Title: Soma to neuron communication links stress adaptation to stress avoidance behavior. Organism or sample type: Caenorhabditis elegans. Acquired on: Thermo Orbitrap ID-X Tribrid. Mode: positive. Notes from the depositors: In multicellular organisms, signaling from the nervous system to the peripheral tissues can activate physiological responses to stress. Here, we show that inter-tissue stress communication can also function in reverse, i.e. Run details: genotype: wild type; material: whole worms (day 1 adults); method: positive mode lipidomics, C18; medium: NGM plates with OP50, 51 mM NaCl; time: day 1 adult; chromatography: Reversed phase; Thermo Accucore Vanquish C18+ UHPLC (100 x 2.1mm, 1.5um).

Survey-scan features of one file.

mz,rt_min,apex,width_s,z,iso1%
474.3058,1.64,1.7e5,138,-,-
311.1461,1.64,1.6e5,126,-,-
346.1859,1.64,1.5e5,138,-,-
489.2091,1.66,1.5e6,9,1,25
395.2060,1.66,9.6e5,12,1,23
554.3319,1.66,7.9e5,11,1,35
696.3867,1.66,4.6e5,20,1,41
525.2803,1.66,4.4e5,9,1,40
510.2694,1.66,3.2e5,9,-,-
656.3554,1.66,1.8e5,15,-,-
492.3072,1.66,1.8e5,8,-,-
266.1498,1.66,1.6e5,12,-,-
327.1412,1.66,1.5e5,122,-,-
467.2271,1.69,8.2e5,12,1,26
452.3215,1.69,4.1e5,12,-,-
568.3475,1.69,3.0e5,9,-,-
416.2640,1.69,2.1e5,55,-,-
540.3164,1.69,1.6e5,9,-,-
304.1753,1.71,2.8e5,345,-,-
294.2062,1.71,1.8e5,18,-,-
390.2848,1.71,1.8e5,39,-,-
321.2787,1.71,1.8e5,20,-,-
414.2263,1.71,1.5e5,11,-,-
384.3106,1.74,1.5e6,9,1,24
420.2589,1.74,5.4e5,120,-,-
388.2415,1.74,5.2e5,11,1,24
376.2328,1.74,4.8e5,332,-,-
857.4636,1.74,3.1e5,17,1,55
442.2578,1.74,2.2e5,11,-,-
711.4061,1.74,2.2e5,15,-,-
678.3765,1.74,1.7e5,23,-,-
323.1462,1.74,1.7e5,116,-,-
938.5018,1.74,1.7e5,56,-,-
319.1944,1.74,1.6e5,269,-,-
362.2172,1.76,9.9e5,316,-,-
323.2579,1.76,8.4e5,21,-,-
384.3470,1.76,2.5e5,20,-,-
367.3204,1.76,2.3e5,17,-,-
251.1281,1.76,2.1e5,18,-,-
298.3466,1.76,2.0e5,11,-,-
491.2870,1.76,1.5e5,14,-,-
369.1883,1.76,1.5e5,119,-,-
433.1773,1.79,1.1e6,14,1,27
478.2352,1.79,9.5e5,14,1,29
564.3057,1.79,9.3e5,12,1,34
472.2902,1.79,8.2e5,11,1,26
334.1859,1.79,7.4e5,321,-,-
256.2270,1.79,5.4e5,11,-,-
450.2040,1.79,4.5e5,8,1,23
491.2306,1.79,2.6e5,8,-,-
316.1753,1.79,2.5e5,318,-,-
452.2487,1.79,2.4e5,135,-,-
255.1227,1.79,2.2e5,131,-,-
478.3008,1.79,2.0e5,65,-,-
503.3244,1.81,1.4e6,9,1,30
267.2317,1.81,6.6e5,23,1,18
442.7909,1.81,6.6e5,17,-,-
392.2277,1.81,4.6e5,316,1,19
522.2588,1.81,2.8e5,11,-,-
904.5496,1.81,2.2e5,14,-,-
390.2121,1.81,2.1e5,313,-,-
778.4285,1.81,2.0e5,18,-,-
381.1882,1.81,1.5e5,131,-,-
422.3263,1.84,3.5e5,12,1,32
320.2066,1.84,3.3e5,148,-,-
322.1859,1.84,2.6e5,152,-,-
528.4102,1.84,2.1e5,14,-,-
323.2215,1.84,1.9e5,56,-,-
376.1965,1.84,1.7e5,151,-,-
345.1907,1.84,1.5e5,105,-,-
339.1412,1.84,1.5e5,129,-,-
480.3080,1.86,6.0e5,11,1,22
372.3106,1.86,4.2e5,11,-,-
325.2735,1.86,3.5e5,46,-,-
274.2739,1.86,3.1e5,18,-,-
484.3840,1.86,2.6e5,17,-,-
324.2612,1.86,1.9e5,20,-,-
394.2433,1.86,1.8e5,313,-,-
640.3606,1.89,1.4e6,23,1,40
561.3636,1.89,1.2e6,15,2,63
1121.7205,1.89,4.4e5,15,1,61
374.3263,1.89,3.7e5,11,-,-
340.2844,1.89,1.9e5,18,-,-
374.5782,1.89,1.5e5,11,-,-
440.3580,1.91,3.4e5,15,-,-
646.9402,1.91,1.8e5,24,-,-
294.2426,1.91,1.5e5,21,-,-
286.2739,1.94,8.1e5,11,1,18
268.2633,1.94,7.8e5,12,1,21
357.2144,1.94,7.3e5,8,2,37
735.4036,1.94,6.2e5,9,1,39
434.2382,1.94,2.4e5,312,-,-
540.3059,1.94,2.2e5,14,-,-
355.2840,1.94,1.9e5,132,-,-
742.4761,1.94,1.6e5,9,-,-
378.2120,1.97,1.2e6,316,-,-
476.2766,1.97,5.5e5,12,1,35
430.9604,1.97,3.4e5,15,3,56
396.3317,1.97,3.3e5,14,-,-
335.2791,1.97,2.4e5,12,-,-
